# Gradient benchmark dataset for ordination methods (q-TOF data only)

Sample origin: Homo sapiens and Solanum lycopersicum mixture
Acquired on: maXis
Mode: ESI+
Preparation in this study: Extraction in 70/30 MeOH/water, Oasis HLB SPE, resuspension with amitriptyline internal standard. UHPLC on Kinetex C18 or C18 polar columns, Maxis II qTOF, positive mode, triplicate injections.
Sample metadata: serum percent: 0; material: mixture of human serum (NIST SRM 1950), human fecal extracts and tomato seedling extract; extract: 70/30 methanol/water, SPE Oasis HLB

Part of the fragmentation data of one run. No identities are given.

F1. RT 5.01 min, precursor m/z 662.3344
(341.1851,100)
(121.0647,56)
(203.1177,30)
(342.1897,23)
(220.1219,13)
(202.1105,7)
(323.1736,6)
(324.1841,5)
(219.1155,4)
(160.0746,4)
(343.1952,4)
(122.0649,4)
(339.2078,3)
(312.1588,3)
(602.0234,3)
(176.1070,3)
(159.0807,3)
(204.1248,3)
(180.0981,3)
(164.1075,2)
(313.1601,2)
(325.1891,2)

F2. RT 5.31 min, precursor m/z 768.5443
(376.2604,100)
(398.2424,80)
(377.2594,25)
(399.2459,18)
(335.2149,11)
(398.1887,9)
(622.0396,6)
(357.2795,6)
(228.1581,5)
(393.2866,5)
(395.2892,5)
(331.1543,5)
(85.0285,5)
(220.1562,5)
(261.1686,5)
(468.2112,5)
(492.2104,4)
(335.1651,4)
(256.0008,4)
(376.1540,4)
(133.0644,4)
(205.1936,4)

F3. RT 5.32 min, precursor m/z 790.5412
(398.2433,100)
(399.2472,36)
(787.4766,10)
(503.3787,8)
(788.4925,6)
(99.0457,6)
(225.0335,6)
(358.2883,6)
(437.2691,6)
(256.1407,6)
(137.0548,5)
(418.1957,5)
(177.0544,5)
(165.0817,5)
(199.0674,5)
(508.1502,5)
(535.2802,5)
(374.2113,5)
(187.1495,4)
(430.1379,4)
(201.1044,4)
(267.0383,4)

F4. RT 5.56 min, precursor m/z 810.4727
(354.1185,100)
(810.4749,46)
(196.0966,36)
(355.1225,25)
(372.1301,17)
(178.0870,14)
(205.1931,12)
(197.0995,12)
(191.1801,10)
(261.1821,10)
(439.3524,8)
(247.1779,8)
(189.1686,7)
(373.1337,6)
(95.0877,5)
(375.2506,5)
(377.2649,5)
(215.1821,5)
(203.1796,5)
(262.1876,4)
(507.2971,4)
(750.9090,4)

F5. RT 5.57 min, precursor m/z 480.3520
(206.1033,100)
(149.0956,82)
(189.1274,79)
(309.2578,70)
(145.1002,38)
(462.3445,31)
(149.1342,22)
(355.2655,21)
(147.1156,16)
(175.1169,16)
(165.0925,16)
(337.2534,15)
(444.3378,15)
(342.3032,15)
(324.2882,15)
(204.0866,14)
(188.0897,14)
(150.0999,14)
(203.1450,12)
(215.1779,12)
(319.2396,11)
(185.1350,11)

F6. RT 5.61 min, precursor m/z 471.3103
(471.3087,100)
(196.0617,15)
(184.0727,13)
(445.2215,6)
(187.1506,6)
(201.1643,6)
(145.1076,5)
(265.1376,4)
(205.1600,4)
(285.2467,4)
(177.0870,4)
(469.2832,4)
(109.0999,4)
(175.1460,3)
(105.0677,3)
(453.2891,3)
(217.1594,3)
(119.0866,2)
(163.1170,2)
(407.3319,2)
(151.0754,2)
(435.2789,2)

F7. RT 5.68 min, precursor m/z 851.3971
(437.1938,100)
(437.2870,36)
(438.1969,30)
(433.2567,25)
(435.2677,23)
(434.2554,15)
(436.2789,8)
(438.2917,5)
(439.2043,4)
(538.7881,4)
(548.2665,4)
(437.1086,4)
(415.2093,4)
(331.2217,4)
(193.0551,3)
(281.1325,3)
(569.2952,3)
(280.2707,3)
(473.3223,3)
(711.3541,3)
(533.3290,3)
(359.2285,3)

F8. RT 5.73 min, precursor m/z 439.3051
(280.2643,100)
(281.2661,21)
(439.2997,14)
(437.2900,13)
(379.2797,9)
(437.1924,5)
(203.1793,4)
(175.1163,3)
(187.1457,3)
(380.2860,3)
(119.0836,2)
(297.1664,2)

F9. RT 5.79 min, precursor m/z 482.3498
(322.2730,100)
(184.0731,45)
(149.0964,28)
(323.2791,26)
(189.1283,18)
(98.0614,11)
(124.0773,7)
(236.2410,6)
(107.0840,6)
(124.9992,5)
(203.1496,4)
(137.1329,4)
(462.3457,4)
(165.0911,3)
(166.0721,3)
(113.0581,3)
(185.0786,3)
(209.1243,3)
(201.1610,3)
(187.1077,3)
(177.1656,3)
(197.0451,3)

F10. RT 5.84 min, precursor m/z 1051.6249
(526.3173,100)
(355.2638,39)
(309.2573,35)
(527.3189,30)
(548.2970,12)
(373.2767,11)
(528.3323,11)
(570.2731,11)
(337.2481,10)
(549.2935,8)
(239.0368,8)
(155.0709,8)
(508.3054,7)
(379.2753,7)
(311.1735,6)
(199.1397,6)
(459.2668,6)
(449.3305,6)
(150.1136,5)
(527.2727,5)
(551.3051,5)
(480.1416,5)

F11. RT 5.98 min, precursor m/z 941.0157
(187.1086,100)
(129.1007,14)
(209.0938,13)
(188.1118,9)
(499.2810,7)
(84.0822,6)
(242.1864,6)
(646.3762,6)
(298.1382,5)
(300.1553,5)
(259.0984,5)
(155.1199,5)
(607.2728,5)
(209.0649,4)
(387.1848,4)
(693.3714,4)
(181.0945,4)
(482.2724,4)
(410.2406,4)
(567.2758,4)
(428.2502,4)
(341.1463,4)

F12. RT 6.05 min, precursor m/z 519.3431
(264.2668,100)
(141.0661,94)
(519.3411,65)
(252.2665,36)
(184.0744,36)
(449.2557,34)
(431.2477,22)
(517.3789,21)
(517.3543,21)
(459.3232,16)
(467.2706,15)
(417.3155,14)
(142.0690,13)
(282.2815,13)
(265.2708,12)
(413.2451,11)
(432.2454,10)
(471.2847,10)
(450.2546,10)
(367.2034,10)
(517.2890,9)
(189.1696,8)

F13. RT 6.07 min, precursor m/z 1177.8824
(357.2784,100)
(358.2818,24)
(375.2892,17)
(785.5905,10)
(339.2676,6)
(786.5945,5)
(376.2924,4)
(359.2848,3)
(767.5800,2)

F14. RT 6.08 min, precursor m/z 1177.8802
(357.2785,100)
(358.2819,26)
(375.2892,16)
(785.5898,9)
(339.2680,7)
(786.5933,4)
(376.2929,4)
(359.2846,3)

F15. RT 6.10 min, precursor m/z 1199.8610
(415.2818,100)
(416.2854,26)
(807.5724,10)
(433.2940,7)
(808.5782,5)
(417.2880,4)
(434.2965,2)

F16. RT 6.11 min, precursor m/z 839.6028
(447.3109,100)
(448.3133,31)
(429.2996,15)
(315.2314,12)
(333.2440,6)
(411.2892,6)
(449.3164,5)
(430.3031,5)
(297.2225,5)
(316.2321,3)
(377.2643,3)
(445.2040,2)

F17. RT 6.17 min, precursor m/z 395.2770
(395.2785,100)
(85.0283,10)
(355.2157,10)
(393.2588,9)
(85.0146,9)
(107.0852,8)
(373.2319,8)
(131.0859,8)
(173.0491,8)
(149.1025,7)
(379.3156,7)
(374.2230,7)
(162.1066,6)
(344.7786,6)
(307.1837,6)
(247.0681,6)
(145.0991,6)
(215.0673,6)
(132.0908,5)
(97.1050,5)
(309.1890,5)
(101.0629,5)

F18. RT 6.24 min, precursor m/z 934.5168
(187.1085,100)
(500.2137,57)
(387.1348,45)
(613.3025,38)
(290.0815,35)
(684.3347,17)
(209.0927,16)
(129.1012,14)
(501.2232,13)
(472.2219,12)
(614.3126,12)
(502.2288,11)
(473.3280,11)
(388.1407,10)
(188.1117,10)
(359.1375,10)
(228.1372,10)
(371.2332,9)
(313.1798,9)
(382.2085,9)
(826.4067,8)
(755.3755,8)

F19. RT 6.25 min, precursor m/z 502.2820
(406.2389,100)
(424.2467,85)
(425.2506,27)
(407.2416,16)
(484.2728,13)
(448.2507,9)
(282.1133,7)
(300.1253,7)
(280.0896,6)
(467.2610,5)
(246.0775,5)
(230.0806,5)
(283.1060,5)
(297.1352,5)
(449.2524,5)
(165.0880,5)
(186.0922,4)
(487.2535,4)
(95.0851,4)
(242.1202,4)
(189.1278,4)
(271.2119,4)

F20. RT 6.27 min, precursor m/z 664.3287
(285.1866,100)
(334.1412,83)
(331.1920,63)
(333.2028,32)
(337.2323,30)
(286.1902,28)
(332.1944,23)
(353.1685,18)
(335.1430,18)
(303.1953,16)
(335.2195,13)
(267.1708,13)
(243.1375,10)
(191.1101,9)
(215.1080,8)
(337.0989,7)
(285.1518,6)
(225.1267,6)
(313.1842,6)
(354.1709,5)
(304.2033,5)
(334.2089,5)

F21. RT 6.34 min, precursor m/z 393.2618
(393.2606,100)
(353.1688,22)
(224.1401,12)
(308.1927,11)
(307.1634,7)
(153.0506,6)
(391.2420,5)
(309.2013,5)
(264.1652,4)
(354.1805,4)
(207.1207,4)
(334.2399,4)
(171.1220,4)
(335.1800,4)
(267.1713,3)
(321.1543,3)
(261.1643,3)
(285.1915,3)
(105.0708,3)
(215.1128,3)
(295.1292,3)
(195.1383,3)

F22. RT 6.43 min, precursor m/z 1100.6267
(492.3108,100)
(313.2737,81)
(493.3135,30)
(510.3203,20)
(314.2767,13)
(555.2927,13)
(339.2673,12)
(528.3327,11)
(511.3269,6)
(537.2805,6)
(572.2913,6)
(155.0094,5)
(494.3176,5)
(393.2393,5)
(556.2961,4)
(317.0633,4)
(335.0749,3)
(573.2986,3)
(340.2705,3)
(401.2879,3)
(529.3372,3)
(321.2572,2)

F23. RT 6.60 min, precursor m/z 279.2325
(184.0757,100)
(104.1067,37)
(124.9986,29)
(216.9814,28)
(172.9555,28)
(112.9909,28)
(162.9473,25)
(190.9638,22)
(228.9786,22)
(180.9556,19)
(198.9706,14)
(95.0825,11)
(219.0444,9)
(118.9214,9)
(97.0625,9)
(150.0317,8)
(136.9270,8)
(181.0339,8)
(98.9827,7)
(185.9272,7)
(201.0514,7)
(254.0247,7)

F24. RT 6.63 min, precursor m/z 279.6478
(184.0738,100)
(104.1071,57)
(190.9627,45)
(216.9783,43)
(124.9999,32)
(172.9532,32)
(154.9426,28)
(136.9318,24)
(112.9909,23)
(198.9670,23)
(228.9784,22)
(162.9473,19)
(180.9581,19)
(149.0135,19)
(118.9207,14)
(192.9604,12)
(210.9699,11)
(131.0005,8)
(86.0979,7)
(135.9246,7)
(163.0142,6)
(185.0758,6)

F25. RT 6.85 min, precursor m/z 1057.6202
(1057.6185,100)
(541.3184,10)
(155.0737,6)
(425.2206,6)
(173.0816,5)
(184.0743,5)
(366.1885,5)
(113.0639,4)
(339.2941,4)
(379.1409,4)
(437.3080,4)
(728.4587,4)
(213.1088,4)
(299.1406,4)
(365.2051,4)
(517.3406,4)
(607.3914,4)
(93.0665,4)
(205.1906,4)
(213.1792,4)
(281.0961,4)
(347.1949,4)

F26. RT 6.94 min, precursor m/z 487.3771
(487.3755,100)
(184.0725,38)
(313.2732,15)
(196.0584,14)
(472.3097,14)
(326.3047,11)
(314.2794,9)
(327.3023,6)
(199.1464,6)
(185.0795,5)
(356.2984,5)
(165.0909,5)
(166.0561,5)
(123.1017,5)
(125.0017,5)
(207.1385,4)
(281.1270,4)
(205.1509,4)
(119.0880,4)
(412.2767,4)
(435.2126,4)
(346.7426,4)

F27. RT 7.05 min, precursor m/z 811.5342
(417.2600,100)
(418.2643,21)
(419.2737,20)
(421.2927,12)
(315.2282,5)
(518.3162,4)
(420.2811,4)
(459.2458,4)
(104.1077,2)

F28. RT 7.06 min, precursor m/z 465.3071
(189.1274,100)
(149.0973,74)
(175.1103,20)
(161.1317,18)
(190.1306,17)
(203.1443,15)
(184.0762,13)
(121.1002,11)
(149.1342,8)
(411.3577,8)
(95.0885,7)
(147.1177,7)
(150.0994,7)
(133.1005,6)
(104.1087,6)
(215.1770,6)
(159.1185,6)
(367.3313,6)
(315.1598,6)
(105.0718,5)
(175.1429,5)
(196.0647,5)

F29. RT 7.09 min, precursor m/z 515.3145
(459.2487,100)
(104.1076,60)
(313.2728,32)
(137.0465,26)
(146.9821,24)
(184.0751,19)
(478.3285,16)
(216.9770,6)
(478.2544,4)
(198.9686,4)
(479.3332,4)
(314.2790,3)
(449.1986,3)
(176.9929,3)
(460.2570,3)
(144.0807,3)
(513.3599,3)
(486.3149,3)
(228.9880,3)
(240.1008,3)
(437.1949,3)
(296.9483,2)

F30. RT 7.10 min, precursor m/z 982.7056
(496.3395,100)
(184.0731,36)
(497.3432,28)
(518.3217,26)
(104.1073,19)
(459.2462,13)
(519.3256,8)
(478.3266,4)
(498.3438,4)
(460.2506,3)
(479.3333,3)
(313.2732,2)

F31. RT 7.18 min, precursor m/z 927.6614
(335.1896,100)
(353.2007,84)
(595.4051,28)
(336.1911,23)
(317.1780,17)
(613.4147,15)
(596.4075,15)
(354.2022,14)
(371.2078,11)
(631.4223,10)
(614.4158,6)
(318.1863,5)
(632.4257,4)
(337.2066,4)
(453.2927,4)
(596.3585,3)
(496.3438,3)
(355.2064,3)
(376.2148,3)
(372.2190,3)
(353.1371,2)
(597.4058,2)

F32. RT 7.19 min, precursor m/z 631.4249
(335.1887,100)
(353.1996,44)
(336.1936,16)
(317.1786,14)
(333.2360,12)
(354.2008,9)
(319.2213,8)
(318.1833,4)
(337.1949,3)
(301.2139,2)

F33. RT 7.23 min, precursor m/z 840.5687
(544.3367,100)
(485.2654,87)
(146.9816,38)
(486.2681,26)
(545.3445,24)
(339.2914,20)
(545.2829,9)
(546.3452,7)
(184.0754,6)
(517.3434,5)
(546.2954,4)
(361.2798,4)
(505.2179,4)
(340.2971,4)
(240.0799,4)
(505.2860,3)
(86.0987,3)
(248.2387,3)
(488.2820,3)
(104.1051,3)
(305.0215,3)
(140.0128,3)

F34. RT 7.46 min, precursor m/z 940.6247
(544.3374,100)
(485.2639,58)
(545.3394,32)
(522.3558,24)
(104.1074,24)
(486.2673,14)
(184.0737,8)
(523.3559,8)
(546.3437,4)
(487.2737,2)

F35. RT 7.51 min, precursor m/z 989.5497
(593.2599,100)
(419.2782,47)
(594.2603,29)
(522.3534,28)
(420.2805,17)
(595.2725,9)
(184.0730,7)
(523.3552,7)
(480.3481,6)
(339.2934,5)
(308.1258,5)
(504.3467,4)
(421.2751,4)
(596.2854,4)
(446.3438,4)
(429.2975,3)
(480.3012,3)
(443.3546,2)
(165.0902,2)
(190.0708,2)
(268.1527,2)
(310.1141,2)

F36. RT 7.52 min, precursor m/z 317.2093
(179.0342,100)
(107.0847,26)
(196.0921,19)
(123.0467,14)
(135.0426,12)
(317.2131,12)
(107.0517,12)
(95.0827,12)
(143.0836,11)
(149.0590,11)
(180.0397,11)
(181.0401,10)
(133.0660,10)
(131.0844,10)
(137.0586,9)
(155.0394,9)
(228.9799,9)
(154.9428,8)
(159.0815,8)
(171.0781,8)
(275.0969,8)
(171.0947,8)

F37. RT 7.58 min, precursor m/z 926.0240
(484.2231,100)
(371.1395,81)
(597.3065,60)
(668.3423,39)
(456.2255,30)
(598.3137,26)
(343.1450,24)
(171.1145,23)
(274.0891,21)
(485.2204,21)
(739.3826,21)
(143.1182,21)
(372.1379,20)
(341.2137,15)
(260.1606,14)
(825.4745,13)
(810.4130,12)
(412.2549,12)
(203.1387,11)
(211.1461,11)
(270.1800,9)
(453.3001,9)

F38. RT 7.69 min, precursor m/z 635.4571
(355.2159,100)
(337.2037,81)
(356.2222,17)
(338.2069,11)
(261.1020,7)
(373.2244,7)
(339.1928,6)
(321.2386,5)
(357.2250,5)
(317.2072,5)
(635.4500,4)
(319.1893,3)
(335.2224,3)
(243.0897,3)
(217.1938,3)
(343.1940,3)
(378.2265,3)
(147.0435,3)
(335.1528,2)
(371.2133,2)
(119.0832,2)
(258.1034,2)

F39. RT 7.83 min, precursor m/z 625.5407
(622.0290,100)
(623.0319,74)
(540.0054,16)
(624.0342,14)
(295.2633,12)
(541.0091,10)
(477.9888,7)
(558.0162,6)
(259.2414,5)
(393.9688,5)
(121.1012,4)
(475.9958,4)
(415.9717,4)
(277.2538,4)
(455.9863,4)
(331.9549,3)
(413.9784,3)
(559.0210,3)
(135.1153,3)
(296.2661,3)
(109.1010,3)
(351.9632,3)

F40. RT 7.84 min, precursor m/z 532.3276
(372.2525,100)
(354.2423,35)
(373.2558,25)
(242.1175,17)
(355.2444,8)
(260.1283,6)
(166.0487,4)
(121.1011,4)
(326.2479,4)
(246.0775,4)
(136.0396,4)
(374.2598,3)
(149.1314,3)
(174.0549,3)
(216.1390,2)
(154.0509,2)
(230.1157,2)
(258.1501,2)
(214.1208,2)
(109.1021,2)
(95.0866,2)

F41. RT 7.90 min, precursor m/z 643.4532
(317.2093,100)
(318.2123,21)
(349.2365,15)
(343.2225,4)
(350.2380,4)
(317.1631,4)
(367.1673,4)
(369.1931,3)
(351.2509,2)
(319.2118,2)
(337.2063,2)
(333.1708,2)

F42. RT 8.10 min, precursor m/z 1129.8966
(359.2938,100)
(360.2972,26)
(341.2834,15)
(323.2726,5)
(195.1380,4)
(342.2860,3)
(361.3005,3)
(249.1851,3)
(209.1534,3)
(263.2002,3)
(245.2265,3)
(149.1326,3)
(223.1686,3)
(163.1481,2)
(177.1636,2)
(191.1796,2)
(169.1223,2)

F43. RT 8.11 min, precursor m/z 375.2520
(375.2499,100)
(121.1015,21)
(347.2570,15)
(109.1036,14)
(217.1933,12)
(147.1171,12)
(135.1199,11)
(213.1613,10)
(333.1667,9)
(369.2302,8)
(105.0723,8)
(151.1130,8)
(151.0765,8)
(245.1891,8)
(195.1175,8)
(235.1756,8)
(359.2978,8)
(145.1020,7)
(159.1140,7)
(163.1485,7)
(173.1334,7)
(165.0982,7)

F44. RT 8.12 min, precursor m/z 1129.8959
(359.2938,100)
(360.2972,24)
(341.2834,14)
(323.2729,5)
(342.2869,4)
(195.1377,3)
(249.1852,3)
(263.2006,3)
(361.3000,3)
(223.1693,3)
(149.1325,3)
(177.1639,3)
(245.2261,3)
(209.1536,3)
(163.1481,3)
(191.1796,2)
(169.1225,2)

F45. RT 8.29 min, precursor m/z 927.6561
(353.1998,100)
(631.4240,62)
(632.4266,25)
(335.1893,19)
(354.2044,18)
(371.2112,11)
(271.1234,6)
(633.4308,6)
(336.1921,3)
(253.1112,3)
(355.2070,2)

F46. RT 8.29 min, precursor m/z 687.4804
(391.2456,100)
(319.2246,39)
(392.2483,22)
(320.2279,7)
(331.2241,5)
(393.2521,3)
(353.1618,2)

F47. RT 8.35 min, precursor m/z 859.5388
(859.5374,100)
(391.2483,1)
(463.2970,1)
(247.2106,1)
(493.2897,1)
(353.1965,1)
(489.3142,1)
(464.2998,1)
(145.0679,1)
(840.5108,1)
(223.0073,1)
(135.0933,1)
(539.5909,1)
(563.1813,1)
(380.1085,1)
(417.2415,1)
(266.1132,1)
(392.2421,1)
(285.2561,1)
(357.2336,1)
(249.9230,1)
(266.1823,1)

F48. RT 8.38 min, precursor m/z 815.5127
(815.5117,100)
(347.1904,4)
(391.2404,3)
(219.0170,2)
(407.2108,2)
(348.1923,1)
(365.1974,1)
(408.2180,1)
(447.2288,1)
(341.3072,1)
(447.3134,1)
(463.3104,1)
(419.2911,1)
(363.1839,1)
(474.2502,1)
(353.1930,1)
(447.2635,1)
(449.2649,1)

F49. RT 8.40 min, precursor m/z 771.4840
(771.4860,100)
(397.2701,12)
(398.2784,2)
(391.2401,2)
(357.2833,1)
(401.2302,1)
(623.4075,1)
(167.0735,1)
(520.3797,1)
(429.3752,1)
(392.2640,1)
(339.2897,1)
(641.4315,1)
(184.0710,1)
(403.2774,1)
(138.0662,1)
(181.0816,1)
(137.0595,1)
(471.3439,1)
(269.1017,1)
(394.2625,1)
(477.3661,1)

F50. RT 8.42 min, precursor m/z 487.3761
(250.0711,100)
(487.3767,64)
(232.0605,24)
(251.0737,15)
(164.0349,11)
(388.2432,5)
(162.0917,5)
(370.2344,5)
(146.0262,4)
(192.0660,4)
(352.2296,4)
(252.0749,3)
(431.2524,3)
(449.2546,3)
(166.0480,3)
(149.0974,3)
(153.0459,3)
(208.0964,3)
(166.0722,2)
(233.0636,2)
(464.2242,2)

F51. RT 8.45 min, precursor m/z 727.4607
(727.4587,100)
(361.2711,5)
(389.2325,3)
(391.2433,2)
(390.2299,2)
(351.1617,1)
(373.1796,1)
(392.2458,1)
(351.2509,1)
(362.2763,1)
(371.1722,1)
(367.2132,1)
(440.2341,1)
(361.1881,1)
(167.0833,1)
(353.1599,1)
(395.2902,1)
(375.2052,1)
(388.2431,1)
(393.2403,1)
(155.0715,1)
(387.2479,1)

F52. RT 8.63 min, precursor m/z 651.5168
(351.2502,100)
(352.2541,21)
(323.2553,12)
(353.2564,3)
(324.2607,2)

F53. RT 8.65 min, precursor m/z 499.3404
(499.3388,100)
(335.2546,66)
(481.3262,22)
(336.2590,17)
(480.3182,10)
(482.3288,8)
(147.0894,6)
(317.2429,5)
(309.1736,5)
(497.3683,5)
(337.2664,5)
(367.2162,4)
(165.0928,4)
(325.2047,4)
(98.9770,4)
(187.0748,3)
(109.1007,3)
(427.2380,3)
(349.2000,3)
(137.0586,3)
(318.2446,3)
(357.2403,3)

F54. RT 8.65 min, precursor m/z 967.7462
(667.4808,100)
(357.2308,58)
(668.4849,40)
(639.4860,35)
(375.2420,16)
(339.2206,15)
(669.4891,12)
(640.4880,11)
(358.2339,8)
(671.4781,2)
(376.2443,2)

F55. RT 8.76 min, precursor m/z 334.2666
(240.2680,100)
(91.0550,46)
(332.3278,45)
(241.2719,23)
(295.1922,11)
(119.0857,8)
(98.9754,8)
(116.9847,5)
(95.0880,5)
(168.1228,4)
(229.1073,4)
(267.1605,4)
(149.1327,3)
(186.1283,3)
(121.1032,3)
(177.1214,3)
(214.2526,3)
(131.0846,3)
(253.1490,3)
(261.1497,3)
(146.1114,2)
(93.0711,2)

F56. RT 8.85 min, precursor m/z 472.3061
(196.0613,100)
(178.0503,52)
(472.3056,18)
(160.0396,13)
(372.2579,9)
(153.0415,8)
(197.0650,8)
(238.0699,7)
(134.0579,5)
(354.2438,5)
(220.0593,4)
(316.2958,4)
(132.0450,4)
(179.0542,3)
(454.2984,3)
(355.2454,2)

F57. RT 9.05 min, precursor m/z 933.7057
(635.4564,100)
(636.4597,39)
(355.2159,29)
(373.2276,10)
(637.4624,8)
(337.2060,7)
(356.2195,6)

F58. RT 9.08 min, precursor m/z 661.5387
(321.2407,100)
(322.2438,19)
(363.2879,16)
(364.2908,4)
(323.2481,2)

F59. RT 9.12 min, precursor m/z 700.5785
(363.2878,100)
(360.2799,26)
(360.7813,13)
(364.2912,8)
(190.1305,7)
(199.1362,6)
(361.2830,3)

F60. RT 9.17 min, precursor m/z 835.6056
(485.3608,100)
(373.2365,49)
(484.3532,35)
(486.3655,28)
(374.2387,11)
(321.2776,5)
(487.3706,4)
(483.3429,3)

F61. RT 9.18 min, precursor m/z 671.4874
(373.2361,100)
(374.2402,21)
(321.2420,12)
(375.2436,4)
(125.0225,2)

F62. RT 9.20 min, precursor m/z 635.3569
(355.2173,100)
(321.2410,90)
(322.2440,30)
(337.2060,30)
(337.2712,26)
(373.2271,24)
(423.2855,19)
(356.2238,15)
(231.0909,15)
(575.3381,14)
(576.3445,11)
(297.0742,9)
(163.0375,9)
(123.0441,8)
(147.0427,7)
(424.2970,7)
(338.2816,6)
(338.2129,5)
(483.3111,5)
(557.3382,5)
(357.2161,4)
(107.0881,4)

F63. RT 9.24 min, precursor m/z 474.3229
(196.0613,100)
(178.0506,60)
(160.0400,16)
(197.0646,10)
(134.0602,8)
(179.0536,6)
(132.0448,5)
(153.0427,5)
